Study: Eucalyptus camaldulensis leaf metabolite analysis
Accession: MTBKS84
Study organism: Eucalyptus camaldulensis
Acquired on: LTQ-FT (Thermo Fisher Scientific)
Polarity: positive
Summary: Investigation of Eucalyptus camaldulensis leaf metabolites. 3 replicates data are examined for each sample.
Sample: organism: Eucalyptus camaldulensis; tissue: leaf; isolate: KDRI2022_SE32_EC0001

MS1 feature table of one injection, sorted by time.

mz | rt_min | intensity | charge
583.200 | 30.44 | 3.8e4 | -
525.231 | 30.44 | 3.2e4 | -
243.601 | 30.44 | 2.2e4 | 2
487.188 | 30.44 | 2.1e4 | -
442.249 | 30.44 | 2.1e4 | -
555.203 | 30.44 | 2.0e4 | -
411.200 | 30.44 | 1.7e4 | -
241.125 | 30.44 | 1.5e4 | -
951.443 | 30.47 | 6.6e4 | 1
946.488 | 30.47 | 5.2e4 | 1
465.219 | 30.47 | 5.1e4 | 1
241.130 | 30.47 | 4.9e4 | -
308.002 | 30.47 | 3.6e4 | -
461.222 | 30.47 | 2.6e4 | -
272.607 | 30.47 | 2.6e4 | -
484.709 | 30.47 | 1.9e4 | -
243.612 | 30.47 | 1.6e4 | 2
951.383 | 30.47 | 1.6e4 | -
359.752 | 30.47 | 1.2e4 | -
241.126 | 30.49 | 4.3e4 | -
905.474 | 30.49 | 3.4e4 | 1
243.606 | 30.49 | 3.3e4 | 2
883.491 | 30.49 | 3.2e4 | 1
721.389 | 30.49 | 2.7e4 | 1
1027.540 | 30.49 | 1.5e4 | -
951.421 | 30.49 | 1.2e4 | -
946.465 | 30.49 | 1.2e4 | -
243.603 | 30.51 | 6.6e4 | -
501.234 | 30.51 | 6.2e4 | 1
900.518 | 30.51 | 6.0e4 | 1
837.522 | 30.51 | 3.6e4 | -
241.132 | 30.51 | 3.5e4 | -
243.610 | 30.51 | 3.4e4 | 2
441.233 | 30.51 | 2.8e4 | -
441.241 | 30.51 | 2.1e4 | -
859.504 | 30.51 | 2.0e4 | -
436.278 | 30.51 | 1.8e4 | -
241.133 | 30.51 | 1.6e4 | -
510.291 | 30.51 | 1.3e4 | -
501.217 | 30.51 | 1.2e4 | -
426.197 | 30.54 | 1.9e4 | -
523.215 | 30.54 | 1.7e4 | 1
311.995 | 30.54 | 1.4e4 | -
309.991 | 30.54 | 1.1e4 | -
623.159 | 30.56 | 6.1e4 | 1
618.203 | 30.56 | 5.8e4 | 1
829.352 | 30.56 | 3.7e4 | 1
601.177 | 30.56 | 3.5e4 | 1
431.152 | 30.56 | 2.3e4 | -
510.255 | 30.56 | 1.2e4 | -
433.112 | 30.56 | 1.1e4 | -
395.191 | 30.61 | 2.5e4 | -
412.218 | 30.61 | 1.9e4 | -
652.282 | 30.61 | 1.1e4 | -
657.237 | 30.64 | 2.0e4 | -
417.173 | 30.64 | 1.8e4 | -
565.286 | 30.64 | 1.4e4 | -
497.163 | 30.67 | 2.7e4 | -
657.099 | 30.67 | 2.0e4 | 1
657.080 | 30.67 | 1.7e4 | 1
438.233 | 30.69 | 2.1e4 | -
493.062 | 30.69 | 2.1e4 | 1
443.189 | 30.69 | 1.7e4 | -
494.260 | 30.72 | 1.8e4 | -
476.249 | 30.72 | 1.5e4 | -
467.153 | 30.74 | 3.9e4 | 1
499.215 | 30.74 | 1.8e4 | -
688.272 | 30.74 | 1.4e4 | -
510.088 | 30.74 | 1.3e4 | -
498.232 | 30.74 | 1.1e4 | -
462.198 | 30.74 | 1.1e4 | -
405.209 | 30.77 | 1.5e4 | -
455.248 | 30.79 | 1.7e4 | -
615.190 | 30.82 | 1.2e4 | -
355.172 | 30.82 | 1.1e4 | -
304.641 | 30.82 | 1.1e4 | -
308.001 | 30.84 | 5.6e4 | -
477.231 | 30.84 | 3.9e4 | 1
436.290 | 30.84 | 2.8e4 | 1
849.244 | 30.84 | 1.2e4 | 1
625.276 | 30.84 | 1.1e4 | -
455.249 | 30.87 | 4.9e4 | 1
427.182 | 30.87 | 3.8e4 | 1
501.231 | 30.87 | 3.6e4 | -
472.276 | 30.87 | 2.9e4 | -
665.209 | 30.87 | 2.9e4 | -
469.354 | 30.87 | 2.7e4 | 1
427.190 | 30.87 | 2.5e4 | -
422.227 | 30.87 | 2.0e4 | -
843.455 | 30.87 | 1.9e4 | 1
405.201 | 30.87 | 1.9e4 | -
329.160 | 30.87 | 1.6e4 | -
540.613 | 30.87 | 1.3e4 | 3
661.368 | 30.87 | 1.1e4 | -
380.032 | 30.89 | 6.5e4 | 1
441.246 | 30.89 | 3.0e4 | -
1125.686 | 30.89 | 2.6e4 | 1
311.995 | 30.89 | 1.6e4 | -
521.163 | 30.91 | 3.5e4 | -
516.208 | 30.91 | 3.1e4 | -
271.188 | 30.91 | 1.9e4 | -
481.171 | 30.94 | 3.5e4 | 1
499.182 | 30.94 | 2.4e4 | 1
639.227 | 30.99 | 3.9e4 | -
634.271 | 30.99 | 1.8e4 | -
506.224 | 30.99 | 1.4e4 | -
503.249 | 31.05 | 2.6e4 | -
431.153 | 31.05 | 2.1e4 | -
236.184 | 31.05 | 1.6e4 | -
525.231 | 31.05 | 1.5e4 | -
811.403 | 31.05 | 1.1e4 | -
565.226 | 31.07 | 1.6e4 | 1
481.134 | 31.07 | 1.6e4 | -
560.271 | 31.07 | 1.6e4 | 1
487.208 | 31.07 | 1.4e4 | -
575.210 | 31.07 | 1.1e4 | -
494.260 | 31.10 | 4.9e4 | 1
499.215 | 31.10 | 4.5e4 | 1
459.223 | 31.10 | 2.7e4 | -
426.197 | 31.10 | 2.0e4 | -
477.234 | 31.10 | 1.4e4 | -
405.212 | 31.10 | 1.1e4 | -
308.001 | 31.12 | 5.0e4 | -
433.113 | 31.12 | 4.3e4 | 1
465.234 | 31.12 | 2.6e4 | -
311.995 | 31.12 | 1.3e4 | -
615.226 | 31.15 | 2.9e4 | -
610.274 | 31.15 | 2.4e4 | 1
631.130 | 31.15 | 2.3e4 | -
653.112 | 31.15 | 1.7e4 | -
648.157 | 31.15 | 1.4e4 | -
587.232 | 31.15 | 1.1e4 | -
386.238 | 31.20 | 2.0e4 | -
665.278 | 31.20 | 1.1e4 | -
673.175 | 31.25 | 3.2e4 | 1
588.265 | 31.25 | 1.2e4 | -
668.209 | 31.25 | 1.1e4 | -
386.239 | 31.27 | 5.2e4 | -
391.190 | 31.27 | 2.6e4 | -
362.179 | 31.27 | 2.1e4 | -
651.192 | 31.27 | 1.3e4 | -
419.228 | 31.27 | 1.3e4 | -
480.244 | 31.27 | 1.3e4 | -
441.210 | 31.27 | 1.3e4 | -
488.307 | 31.27 | 1.3e4 | -
633.182 | 31.27 | 1.1e4 | -
493.262 | 31.30 | 4.7e4 | -
391.184 | 31.30 | 3.8e4 | 1
503.249 | 31.30 | 2.4e4 | -
525.231 | 31.30 | 2.0e4 | -
485.200 | 31.30 | 1.6e4 | -
431.189 | 31.30 | 1.3e4 | -
384.187 | 31.36 | 4.5e4 | -
436.218 | 31.36 | 3.1e4 | -
487.207 | 31.36 | 1.8e4 | -
520.276 | 31.36 | 1.3e4 | -
308.001 | 31.39 | 4.7e4 | -
367.160 | 31.39 | 4.4e4 | -
367.127 | 31.39 | 3.4e4 | 1
362.172 | 31.39 | 2.1e4 | -
843.456 | 31.39 | 2.0e4 | 1
290.575 | 31.39 | 1.8e4 | -
603.108 | 31.39 | 1.6e4 | -
451.113 | 31.39 | 1.2e4 | -
290.569 | 31.39 | 1.2e4 | -
349.149 | 31.39 | 1.2e4 | -
389.132 | 31.39 | 1.1e4 | -
389.142 | 31.42 | 5.7e4 | 1
482.244 | 31.42 | 5.3e4 | 1
487.199 | 31.42 | 4.7e4 | 1
482.254 | 31.42 | 4.2e4 | 1
465.218 | 31.42 | 1.6e4 | -
243.608 | 31.42 | 1.5e4 | -
243.603 | 31.42 | 1.4e4 | -
241.126 | 31.42 | 1.1e4 | -
601.310 | 31.42 | 1.1e4 | -
487.209 | 31.45 | 3.8e4 | -
529.096 | 31.45 | 3.3e4 | 1
667.245 | 31.45 | 2.5e4 | -
236.184 | 31.45 | 1.9e4 | -
478.228 | 31.45 | 1.5e4 | -
507.096 | 31.48 | 1.7e4 | -
241.130 | 31.48 | 1.4e4 | -
467.152 | 31.48 | 1.3e4 | -
271.188 | 31.50 | 1.8e4 | -
527.246 | 31.50 | 1.5e4 | -
505.265 | 31.50 | 1.5e4 | -
591.206 | 31.50 | 1.5e4 | -
540.612 | 31.50 | 1.5e4 | 3
290.613 | 31.50 | 1.2e4 | -
461.202 | 31.53 | 6.7e4 | 1
441.173 | 31.53 | 5.1e4 | -
436.218 | 31.53 | 5.0e4 | 1
483.184 | 31.53 | 3.8e4 | 1
467.153 | 31.53 | 3.6e4 | 1
377.042 | 31.53 | 3.4e4 | -
462.198 | 31.53 | 3.4e4 | -
478.229 | 31.53 | 2.8e4 | 1
311.995 | 31.53 | 1.2e4 | -
419.192 | 31.53 | 1.1e4 | -
469.354 | 31.56 | 2.3e4 | -
379.100 | 31.56 | 1.3e4 | -
485.199 | 31.56 | 1.2e4 | -
394.118 | 31.58 | 1.5e4 | -
643.224 | 31.58 | 1.2e4 | -
271.188 | 31.60 | 2.3e4 | -
308.001 | 31.63 | 4.8e4 | -
381.036 | 31.63 | 1.2e4 | -
266.584 | 31.63 | 1.1e4 | -
665.206 | 31.63 | 1.1e4 | -
501.064 | 31.65 | 4.9e4 | 1
479.067 | 31.65 | 2.4e4 | -
353.123 | 31.65 | 1.8e4 | -
455.086 | 31.65 | 1.3e4 | -
393.105 | 31.68 | 3.8e4 | 1
393.112 | 31.68 | 2.5e4 | -
369.118 | 31.68 | 2.2e4 | -
758.288 | 31.68 | 2.0e4 | -
764.246 | 31.68 | 1.9e4 | -
409.184 | 31.68 | 1.3e4 | -
741.261 | 31.70 | 2.2e4 | -
329.158 | 31.70 | 1.2e4 | -
347.170 | 31.73 | 2.6e4 | -
623.232 | 31.73 | 2.3e4 | -
388.150 | 31.75 | 5.1e4 | 1
763.243 | 31.75 | 3.6e4 | -
869.309 | 31.75 | 2.8e4 | -
516.217 | 31.75 | 2.6e4 | -
521.156 | 31.75 | 1.9e4 | -
593.221 | 31.75 | 1.9e4 | 1
454.131 | 31.75 | 1.8e4 | -
461.197 | 31.75 | 1.8e4 | -
891.272 | 31.75 | 1.8e4 | 1
886.283 | 31.75 | 1.7e4 | -
618.276 | 31.75 | 1.6e4 | -
393.121 | 31.75 | 1.6e4 | -
886.316 | 31.75 | 1.3e4 | 1
347.162 | 31.75 | 1.3e4 | -
434.142 | 31.75 | 1.1e4 | -
1014.383 | 31.78 | 4.9e4 | 1
329.160 | 31.78 | 3.8e4 | -
891.239 | 31.78 | 2.1e4 | 1
311.995 | 31.78 | 1.7e4 | -
271.188 | 31.78 | 1.5e4 | -
827.335 | 31.78 | 1.3e4 | -
657.080 | 31.78 | 1.1e4 | -
516.190 | 31.82 | 4.0e4 | -
521.145 | 31.82 | 3.4e4 | 1
1107.456 | 31.82 | 2.1e4 | -
441.210 | 31.82 | 1.6e4 | -
481.171 | 31.82 | 1.2e4 | -
657.098 | 31.82 | 1.1e4 | -
939.348 | 31.85 | 4.8e4 | 1
439.218 | 31.85 | 4.2e4 | -
465.103 | 31.85 | 3.7e4 | -
934.393 | 31.85 | 3.4e4 | -
806.346 | 31.85 | 3.4e4 | -
811.258 | 31.85 | 1.5e4 | -
487.085 | 31.85 | 1.4e4 | -
811.285 | 31.85 | 1.2e4 | -
854.404 | 31.89 | 6.7e4 | 1
1005.359 | 31.89 | 3.1e4 | -
441.166 | 31.89 | 3.0e4 | -
209.597 | 31.89 | 1.9e4 | -
1019.507 | 31.89 | 1.2e4 | -
419.188 | 31.93 | 6.7e4 | -
445.171 | 31.93 | 5.7e4 | -
859.309 | 31.93 | 5.6e4 | 1
920.414 | 31.93 | 5.4e4 | 1
462.197 | 31.93 | 5.3e4 | -
859.341 | 31.93 | 4.3e4 | -
471.170 | 31.93 | 4.0e4 | -
333.081 | 31.93 | 3.4e4 | 1
680.263 | 31.93 | 2.8e4 | 2
209.596 | 31.93 | 2.7e4 | -
220.587 | 31.93 | 1.8e4 | -
467.138 | 31.93 | 1.8e4 | -
209.595 | 31.93 | 1.8e4 | -
315.071 | 31.93 | 1.4e4 | -
437.216 | 31.93 | 1.3e4 | -
922.361 | 31.96 | 4.4e4 | 2
925.348 | 31.96 | 1.9e4 | -
925.313 | 31.96 | 1.9e4 | -
242.601 | 31.96 | 1.8e4 | -
242.597 | 31.96 | 1.6e4 | -
991.314 | 32.00 | 5.3e4 | -
991.355 | 32.00 | 4.5e4 | 1
437.141 | 32.00 | 4.2e4 | -
746.274 | 32.00 | 3.9e4 | 2
986.360 | 32.00 | 3.3e4 | -
1093.478 | 32.00 | 2.7e4 | 1
986.400 | 32.00 | 2.5e4 | -
969.335 | 32.00 | 2.5e4 | 1
457.205 | 32.00 | 2.4e4 | -
1053.015 | 32.00 | 2.1e4 | -
955.367 | 32.00 | 2.0e4 | -
507.167 | 32.00 | 1.3e4 | -
713.254 | 32.00 | 1.1e4 | -
380.032 | 32.05 | 5.7e4 | -
437.142 | 32.05 | 3.5e4 | -
323.618 | 32.05 | 1.2e4 | -
569.155 | 32.05 | 1.2e4 | -
499.215 | 32.09 | 1.7e4 | -
665.245 | 32.09 | 1.4e4 | -
610.275 | 32.09 | 1.3e4 | -
494.260 | 32.09 | 1.3e4 | -
311.995 | 32.09 | 1.2e4 | -
663.154 | 32.13 | 1.9e4 | -
708.215 | 32.13 | 1.7e4 | -
329.554 | 32.13 | 1.3e4 | -
659.095 | 32.16 | 4.3e4 | 1
658.199 | 32.16 | 2.3e4 | 1
329.563 | 32.16 | 1.7e4 | -
641.172 | 32.16 | 1.3e4 | -
713.170 | 32.16 | 1.2e4 | -
309.998 | 32.18 | 4.5e4 | 1
379.039 | 32.18 | 2.6e4 | -
681.108 | 32.18 | 2.2e4 | -
564.266 | 32.18 | 2.2e4 | -
434.275 | 32.18 | 1.3e4 | -
569.221 | 32.21 | 2.3e4 | -
659.139 | 32.21 | 2.0e4 | 1
811.920 | 32.21 | 1.7e4 | -
448.218 | 32.21 | 1.6e4 | -
300.560 | 32.21 | 1.4e4 | -
625.276 | 32.21 | 1.3e4 | -
438.164 | 32.25 | 2.8e4 | 2
397.155 | 32.25 | 2.0e4 | -
529.129 | 32.25 | 1.8e4 | -
618.120 | 32.25 | 1.5e4 | -
612.209 | 32.25 | 1.2e4 | -
618.136 | 32.25 | 1.1e4 | -
308.001 | 32.28 | 5.3e4 | -
270.099 | 32.28 | 1.9e4 | -
1041.286 | 32.28 | 1.8e4 | -
401.181 | 32.28 | 1.7e4 | -
623.091 | 32.28 | 1.4e4 | -
1019.509 | 32.28 | 1.2e4 | 2
859.342 | 32.31 | 6.1e4 | 1
837.377 | 32.31 | 5.7e4 | 1
534.197 | 32.31 | 5.2e4 | 1
436.205 | 32.31 | 4.8e4 | 1
854.385 | 32.31 | 4.7e4 | 1
854.354 | 32.31 | 4.4e4 | 1
1277.542 | 32.31 | 4.2e4 | 1
1065.945 | 32.31 | 2.8e4 | -
209.596 | 32.31 | 2.6e4 | -
1293.508 | 32.31 | 2.5e4 | -
1272.587 | 32.31 | 2.2e4 | -
220.583 | 32.31 | 1.9e4 | -
837.359 | 32.31 | 1.6e4 | -
209.595 | 32.31 | 1.6e4 | -
1027.467 | 32.31 | 1.6e4 | -
647.229 | 32.31 | 1.5e4 | -
209.597 | 32.31 | 1.5e4 | -
837.330 | 32.31 | 1.4e4 | -
220.586 | 32.31 | 1.3e4 | -
875.272 | 32.31 | 1.2e4 | -
249.206 | 32.31 | 1.1e4 | -
427.188 | 32.31 | 1.1e4 | -
875.324 | 32.35 | 3.9e4 | 1
881.341 | 32.35 | 3.6e4 | 1
827.262 | 32.35 | 2.3e4 | -
665.208 | 32.35 | 2.2e4 | -
271.188 | 32.35 | 2.2e4 | -
236.184 | 32.35 | 1.7e4 | -
856.334 | 32.35 | 1.3e4 | -
514.137 | 32.35 | 1.3e4 | -
220.587 | 32.35 | 1.3e4 | -
875.306 | 32.35 | 1.1e4 | -
457.205 | 32.38 | 4.2e4 | -
503.144 | 32.38 | 4.1e4 | -
209.592 | 32.38 | 3.0e4 | 2
498.165 | 32.38 | 2.3e4 | -
463.156 | 32.38 | 1.4e4 | -
627.229 | 32.41 | 4.0e4 | -
453.210 | 32.41 | 2.2e4 | -
355.173 | 32.41 | 1.9e4 | -
595.166 | 32.45 | 5.3e4 | 1
617.148 | 32.45 | 3.3e4 | -
667.222 | 32.45 | 1.9e4 | -
427.194 | 32.45 | 1.2e4 | -
304.642 | 32.45 | 1.1e4 | 2
1081.339 | 32.49 | 1.7e4 | -
463.218 | 32.49 | 1.6e4 | -
470.224 | 32.49 | 1.4e4 | -
381.090 | 32.52 | 2.8e4 | -
659.182 | 32.52 | 2.6e4 | -
623.161 | 32.52 | 1.6e4 | -
658.170 | 32.55 | 5.9e4 | -
235.177 | 32.55 | 5.6e4 | -
841.352 | 32.55 | 5.5e4 | 1
376.029 | 32.55 | 4.8e4 | -
658.187 | 32.55 | 4.4e4 | 1
377.042 | 32.55 | 4.2e4 | -
433.204 | 32.55 | 4.1e4 | -
663.124 | 32.55 | 3.9e4 | 1
641.145 | 32.55 | 3.2e4 | 1
469.354 | 32.55 | 2.4e4 | -
685.136 | 32.55 | 2.0e4 | -
